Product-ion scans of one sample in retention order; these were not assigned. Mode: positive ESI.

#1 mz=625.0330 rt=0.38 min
622.029/100 623.032/17 540.007/12 477.990/4 558.017/3

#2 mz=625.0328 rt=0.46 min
622.029/100 623.032/18 540.006/12 477.989/4 558.017/4

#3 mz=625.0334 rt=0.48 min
622.029/100 623.031/19 540.006/13 477.989/5 558.017/4 393.971/3 475.994/3

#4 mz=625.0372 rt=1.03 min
622.029/100 623.032/17 540.006/13 477.989/4 558.018/4

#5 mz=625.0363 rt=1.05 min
622.029/100 623.032/18 540.007/11 477.990/5 558.018/3

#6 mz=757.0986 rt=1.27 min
644.009/100 645.008/17 140.070/11 136.074/11 602.028/5

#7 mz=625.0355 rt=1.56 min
622.029/100 623.032/18 540.006/11 477.990/4 558.017/4

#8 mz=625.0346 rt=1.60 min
622.029/100 623.032/18 540.006/12 477.990/4 558.017/4

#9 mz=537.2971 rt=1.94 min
311.128/100 329.139/71 491.293/21 249.157/20 265.121/16 312.130/16 301.145/14 283.134/14 492.291/7 330.147/5 250.159/5 313.133/4

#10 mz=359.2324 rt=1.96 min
246.149/100 301.143/22 283.132/19 265.120/17 249.156/13 311.125/11 237.144/10 211.107/6 247.149/5 284.131/5 302.151/5 255.150/5 329.134/5 266.128/5 250.169/4 209.163/4

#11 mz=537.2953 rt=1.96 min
311.127/100 329.138/62 265.120/25 491.288/22 301.143/19 312.129/16 249.157/14 283.133/14 330.141/13 492.303/4 293.112/3 313.133/3 266.131/3

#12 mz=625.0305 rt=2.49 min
622.029/100 623.032/18 540.006/11 477.989/5 558.016/4

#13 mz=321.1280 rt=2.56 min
319.135/100 261.132/38 321.128/12 207.054/8 233.069/7 189.047/7 277.097/7 145.018/5 163.034/4 251.077/4

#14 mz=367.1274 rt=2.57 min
321.122/100 277.095/90 233.070/72 189.043/52 207.054/49 251.081/42 163.028/31 145.017/25 322.125/15 259.088/10 278.101/9 234.073/7 181.038/6 225.069/6 295.108/6 171.031/5 100.992/5 231.052/5 187.029/3 215.058/3 190.041/3 137.007/3

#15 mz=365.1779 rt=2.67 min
347.167/100 365.179/52 348.169/12

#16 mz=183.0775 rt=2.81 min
145.017/100 100.991/81 163.027/75 119.001/39 139.051/38 161.063/26 181.038/24 117.038/21 126.044/19 143.001/17 137.012/11 124.991/10 98.975/9 161.011/9 100.029/8 113.036/8 104.031/7 95.026/6 148.055/6 91.024/5 167.021/4 97.969/4 82.982/4 115.007/4 157.018/3 165.033/3 130.047/3

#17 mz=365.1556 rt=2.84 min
363.162/100 305.156/38 306.162/6

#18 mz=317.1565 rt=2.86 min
317.156/100

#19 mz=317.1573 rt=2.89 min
317.158/100 149.062/15

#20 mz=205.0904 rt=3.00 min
145.017/100 100.991/84 163.028/71 189.044/66 139.052/42 161.065/39 119.002/30 126.044/25 181.038/25 183.076/23 117.039/17 143.002/16 113.035/12 148.055/11 137.013/9 98.976/9 124.992/9 95.027/7 104.029/7 187.030/5 164.032/5 135.049/5 161.012/5 205.088/4 112.991/4 115.004/4 190.046/4 171.033/4 152.059/3 167.017/3 82.981/3 112.028/3 155.024/3 177.043/3 122.042/3

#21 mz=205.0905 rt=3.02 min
145.017/100 189.045/48 163.027/46 100.991/42 139.052/34 161.066/30 119.002/16 183.077/13 117.040/11 143.001/10 126.044/9 148.055/9 113.039/8 98.974/8 181.042/7 135.050/6 205.087/5 124.991/5 190.048/5 104.030/5 137.009/5 152.059/4

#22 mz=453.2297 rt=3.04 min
453.229/100 435.220/82 436.223/21 451.217/9 277.092/5 409.177/5

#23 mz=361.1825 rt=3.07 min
361.184/100

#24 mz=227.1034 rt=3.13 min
145.017/100 189.043/76 163.027/72 161.065/53 207.054/52 100.991/47 139.051/44 183.077/31 205.090/27 126.043/21 181.038/20 119.001/19 227.103/12 117.039/10 143.001/8 124.990/8 225.066/7 148.056/7 137.011/6 187.026/6 152.060/6 190.047/5 113.036/5 146.020/4 104.030/4 174.072/4 161.011/4 164.030/4 205.038/3 135.051/3 208.056/3

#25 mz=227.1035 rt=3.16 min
145.017/100 189.042/84 163.028/78 161.064/60 100.992/50 207.054/45 183.077/35 119.002/33 139.051/32 181.038/26 205.090/25 113.035/15 148.057/15 124.991/13 137.012/11 126.043/11 227.103/8 100.113/8 225.064/8 142.998/7 205.036/7 117.038/6 161.013/6 177.047/5 164.031/5 190.043/5 171.034/5 182.044/4 149.009/4 179.025/4 201.046/4 104.029/4 215.060/4

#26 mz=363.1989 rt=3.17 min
363.199/100 362.241/23 363.243/3

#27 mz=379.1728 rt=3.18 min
377.178/100

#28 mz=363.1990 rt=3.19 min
363.199/100 362.241/15 363.243/4

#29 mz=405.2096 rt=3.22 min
405.209/100 89.060/1

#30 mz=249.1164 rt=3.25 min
233.069/100 145.017/97 189.043/93 163.028/71 207.053/64 161.064/59 227.103/51 183.077/40 249.116/38 100.992/36 139.052/35 205.090/30 181.038/20 119.002/17 174.074/13 148.057/9 152.060/9 234.072/8 137.011/6 126.043/6 225.064/6 231.053/5 190.045/5 187.027/5 196.084/5 117.039/5 124.991/4 146.020/4 142.999/4 208.057/4 215.058/4 205.037/3 161.012/3 164.031/3 98.975/3 162.067/3

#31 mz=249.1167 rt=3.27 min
233.069/100 189.043/90 145.017/88 163.029/63 207.053/60 161.065/60 205.090/54 100.991/48 183.077/36 119.000/34 227.103/33 181.038/25 139.052/21 249.117/17 152.060/13 187.027/10 137.014/9 234.068/9 182.070/7 190.045/7 174.071/6 225.070/5 231.062/5 91.025/5 205.038/5 146.022/5 148.055/5 160.058/5 164.029/5

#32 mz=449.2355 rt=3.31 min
449.235/100 177.071/1

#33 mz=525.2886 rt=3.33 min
525.290/100 271.130/2

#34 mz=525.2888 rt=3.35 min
525.289/100 271.130/1

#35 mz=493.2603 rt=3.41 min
493.262/100 133.085/1 491.318/1 89.062/1

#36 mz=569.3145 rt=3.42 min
569.315/100 293.143/1

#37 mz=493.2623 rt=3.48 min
493.262/100 491.321/34

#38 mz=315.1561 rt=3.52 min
315.155/100 233.069/69 189.043/52 277.096/44 293.143/43 207.054/36 251.080/34 145.017/28 163.028/28 161.065/23 271.130/19 174.072/18 218.098/17 196.085/16 183.078/14 139.051/9 205.091/9 152.059/9 100.991/9 240.111/9 227.103/8 249.116/8 259.084/8 181.038/7 303.112/6 234.073/5 225.064/4 278.098/4 89.061/4 119.002/4 262.125/4 252.084/3 215.058/3 126.042/3 231.052/3 190.046/2

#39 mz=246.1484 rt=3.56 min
237.143/100 228.138/85 246.148/48 219.132/14 210.132/12 224.139/11 174.103/10 201.127/10 183.044/9 183.109/9 192.120/8 166.017/7 187.100/7 148.007/6 165.035/5 184.029/5 215.134/4 142.070/4 238.145/4 206.130/4 201.053/3 151.077/3 229.140/3 178.092/3 202.105/3 157.076/3

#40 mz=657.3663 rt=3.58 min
657.368/100 657.710/1 657.800/1

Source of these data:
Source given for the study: Marine Sediment
Instrument: impact
Sample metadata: extract: 50% methanol; method: C18 RP-UHPLC, positive mode, Bruker maXis Impact; material: marine reef sediment
Data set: SEED Sediment Samples Dec 2018
MassIVE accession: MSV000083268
